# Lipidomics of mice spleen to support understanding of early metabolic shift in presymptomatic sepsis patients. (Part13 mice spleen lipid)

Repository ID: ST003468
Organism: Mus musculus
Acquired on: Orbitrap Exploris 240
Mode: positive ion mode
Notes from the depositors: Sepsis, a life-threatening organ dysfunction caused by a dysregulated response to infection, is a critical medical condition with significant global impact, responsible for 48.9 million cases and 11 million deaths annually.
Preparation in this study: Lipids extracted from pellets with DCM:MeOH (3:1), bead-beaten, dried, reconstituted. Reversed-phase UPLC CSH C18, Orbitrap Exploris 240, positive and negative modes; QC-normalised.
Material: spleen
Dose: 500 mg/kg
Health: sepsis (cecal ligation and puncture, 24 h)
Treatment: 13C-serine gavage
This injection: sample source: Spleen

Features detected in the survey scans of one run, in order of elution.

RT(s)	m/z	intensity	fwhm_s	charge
813	752.559	6.2e5	6	-
813	1388.190	4.7e5	3	-
813	667.527	2.9e5	3	-
813	707.499	2.5e5	3	-
814	909.279	1.1e6	3	1
814	908.281	9.9e5	3	-
814	686.572	6.2e5	3	-
814	338.342	3.0e5	10	-
814	702.413	2.9e5	11	-
814	1390.190	2.8e5	3	-
814	361.366	2.7e5	10	-
814	554.176	2.4e5	4	-
814	702.214	2.3e5	10	-
814	447.346	2.3e5	8	-
815	1008.356	2.1e6	3	-
815	1006.168	1.9e6	3	-
815	1007.344	1.3e6	2	-
815	1010.361	1.3e6	3	-
815	1058.254	1.3e6	6	1
815	685.436	8.8e5	22	-
815	224.128	3.8e5	16	-
815	1222.249	3.2e5	16	-
815	685.204	2.5e5	10	-
815	274.274	2.3e5	10	-
815	1038.320	2.3e6	4	-
815	893.299	1.7e6	4	1
815	1139.254	1.4e6	9	-
815	1163.283	7.8e5	3	-
815	1018.260	4.3e5	4	-
816	892.298	1.8e6	4	-
816	426.320	8.4e5	5	-
816	802.571	6.8e5	5	-
817	1167.255	2.3e6	5	-
817	876.684	1.8e6	4	1
817	826.668	1.5e6	6	1
817	285.010	1.2e6	4	-
817	1371.363	1.2e6	3	-
817	356.070	8.3e5	4	-
817	815.741	8.1e5	3	-
817	897.637	7.5e5	4	-
817	225.043	6.7e5	4	-
817	468.390	6.6e5	5	-
817	445.120	5.6e5	5	-
817	299.062	2.3e6	3	1
817	806.606	2.3e6	5	1
817	1187.352	2.2e6	5	-
817	355.070	1.9e6	5	-
817	1149.194	1.8e6	3	-
817	268.978	1.6e6	3	-
817	903.653	1.4e6	4	1
817	287.086	1.0e6	3	-
817	815.640	1.0e6	5	-
817	429.089	9.9e5	4	-
817	286.586	9.9e5	3	-
817	286.836	8.9e5	3	-
817	838.629	8.7e5	5	-
817	286.577	7.9e5	4	-
817	1370.362	7.8e5	3	-
817	1373.360	7.6e5	5	-
817	286.827	7.5e5	3	-
817	610.625	5.6e5	27	-
817	684.203	5.1e5	12	-
818	800.653	2.1e6	5	1
818	824.614	1.7e6	5	1
818	1173.339	1.5e6	5	-
818	972.736	1.4e6	4	1
818	1198.218	1.3e6	5	-
818	1161.342	9.4e5	5	-
818	696.239	7.3e5	3	-
818	1196.221	2.2e6	28	-
818	1250.283	1.7e6	14	1
818	982.331	1.2e6	5	-
819	693.564	2.1e6	3	1
819	1164.282	1.8e6	6	1
819	1163.282	1.5e6	4	-
819	818.193	1.1e6	3	1
819	929.270	1.1e6	3	-
819	817.193	1.1e6	3	-
819	732.590	6.7e5	3	-
819	764.216	5.3e5	3	-
819	1297.344	5.1e5	6	1
819	224.128	3.8e5	16	-
820	980.333	1.5e6	3	-
820	313.274	8.8e5	3	-
820	625.516	7.2e5	3	1
820	688.609	6.2e5	5	-
820	1024.363	5.0e5	3	1
820	620.562	4.7e5	3	-
820	1157.183	4.7e5	3	-
820	569.514	4.5e5	3	-
820	1142.207	3.3e5	4	-
820	1176.278	9.1e5	5	-
820	1118.223	8.0e5	7	1
820	628.587	6.1e5	3	-
820	614.571	6.0e5	3	-
820	659.483	5.9e5	3	-
820	1179.287	5.2e5	4	-
820	653.467	4.7e5	4	-
820	721.454	3.5e5	3	-
820	752.562	2.9e5	15	-
